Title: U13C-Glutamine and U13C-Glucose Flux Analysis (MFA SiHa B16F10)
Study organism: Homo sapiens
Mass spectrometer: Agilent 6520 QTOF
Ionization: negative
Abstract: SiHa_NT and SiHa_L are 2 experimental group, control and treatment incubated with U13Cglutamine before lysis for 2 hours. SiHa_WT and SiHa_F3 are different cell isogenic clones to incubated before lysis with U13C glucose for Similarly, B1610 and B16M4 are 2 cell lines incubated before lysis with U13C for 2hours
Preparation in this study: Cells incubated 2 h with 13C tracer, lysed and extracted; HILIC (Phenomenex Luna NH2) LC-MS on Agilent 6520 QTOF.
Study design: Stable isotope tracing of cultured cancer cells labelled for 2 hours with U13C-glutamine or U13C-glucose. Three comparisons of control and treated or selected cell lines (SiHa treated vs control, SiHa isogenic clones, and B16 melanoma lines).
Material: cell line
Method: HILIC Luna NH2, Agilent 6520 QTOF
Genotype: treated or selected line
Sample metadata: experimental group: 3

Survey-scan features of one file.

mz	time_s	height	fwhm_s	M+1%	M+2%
238.862	1064	1.4e3	4	-	-
233.921	1064	1.4e3	16	-	-
352.850	1066	1.5e3	11	-	-
222.889	1066	1.2e3	10	-	-
342.826	1066	1.1e3	23	-	-
177.041	1067	1.5e3	12	-	-
254.957	1067	1.3e3	17	-	-
685.200	1068	2.0e3	24	-	-
312.845	1068	1.2e3	6	-	-
192.070	1069	1.3e3	24	-	-
285.040	1069	1.0e3	9	-	-
390.251	1069	9.8e2	20	-	-
254.876	1070	2.2e3	6	-	-
473.287	1070	1.0e3	52	-	-
157.123	1071	1.5e3	108	-	-
459.308	1071	1.2e3	47	-	-
252.859	1072	1.1e3	6	-	-
686.205	1072	9.9e2	19	-	-
156.944	1073	2.7e3	80	-	-
276.856	1073	1.9e3	31	-	-
348.836	1073	1.8e3	51	-	-
433.292	1073	1.7e3	9	-	-
336.896	1073	1.5e3	39	30	-
214.911	1073	1.5e3	12	-	-
278.852	1073	1.0e3	15	-	-
405.157	1074	1.2e3	51	-	-
271.097	1075	1.4e3	95	-	-
146.029	1075	1.1e3	39	-	-
134.936	1076	1.3e3	9	-	-
247.052	1076	1.2e3	7	-	-
422.088	1077	1.5e3	22	30	-
461.291	1077	1.1e3	45	-	-
330.905	1078	1.2e3	5	-	-
205.038	1078	1.1e3	16	-	-
234.919	1079	1.7e3	11	-	-
374.776	1079	1.0e3	27	-	-
233.925	1080	1.9e3	29	-	-
292.971	1081	1.5e3	15	-	-
308.886	1081	1.4e3	30	-	-
352.853	1083	1.4e3	12	-	-
432.265	1083	1.3e3	28	-	-
254.960	1083	1.1e3	8	-	-
317.970	1083	9.8e2	23	-	-
230.909	1084	1.8e3	10	-	-
112.014	1084	1.5e3	11	-	-
616.982	1084	1.3e3	21	-	-
275.012	1084	1.2e3	9	-	-
333.940	1085	3.0e3	19	-	-
150.943	1085	2.3e3	45	-	-
228.975	1085	1.7e3	8	-	-
294.984	1085	1.6e3	11	-	-
281.034	1085	1.5e3	7	-	-
255.233	1085	1.2e3	55	-	-
216.018	1085	1.0e3	21	-	-
114.019	1086	1.4e3	22	-	-
402.996	1086	1.2e3	16	-	-
268.939	1086	1.1e3	15	-	-
156.941	1087	2.5e3	7	-	-
112.012	1087	1.4e3	19	-	-
115.022	1087	1.3e3	18	-	-
212.998	1087	1.1e3	15	-	-
266.929	1087	1.1e3	20	-	-
113.016	1088	2.4e3	15	-	-
197.037	1088	1.5e3	19	-	-
312.971	1088	1.1e3	21	-	-
281.037	1089	1.7e3	6	-	-
293.981	1089	1.1e3	14	-	-
579.027	1090	3.2e3	20	-	-
275.011	1090	2.4e3	14	-	-
111.009	1090	2.4e3	20	-	-
585.046	1090	1.8e3	19	-	-
173.077	1090	1.2e3	36	-	-
402.991	1090	1.1e3	17	-	-
254.965	1090	9.9e2	8	-	-
270.932	1091	3.0e3	21	-	-
228.976	1091	2.0e3	20	-	-
249.018	1091	2.0e3	13	-	-
230.981	1091	1.9e3	16	-	-
233.923	1092	1.5e3	17	-	-
177.037	1092	1.3e3	28	-	-
192.065	1093	1.8e3	20	-	-
275.106	1093	1.1e3	33	-	-
222.886	1094	1.6e3	43	-	-
134.968	1094	1.3e3	16	-	-
270.929	1095	2.8e3	7	-	-
278.851	1095	1.4e3	20	-	-
152.933	1097	1.2e3	20	-	-
233.045	1097	1.1e3	15	-	-
304.168	1097	1.0e3	21	-	-
475.304	1098	1.0e3	20	-	-
392.791	1101	1.0e3	45	-	-
276.857	1102	2.0e3	11	-	-
174.061	1102	1.8e3	8	-	-
214.909	1102	1.5e3	5	-	-
350.847	1103	1.3e3	25	-	-
192.956	1104	2.8e3	16	-	-
342.824	1104	1.5e3	95	-	-
146.027	1104	1.1e3	8	-	-
275.007	1104	1.1e3	8	-	-
307.079	1105	1.9e3	107	-	-
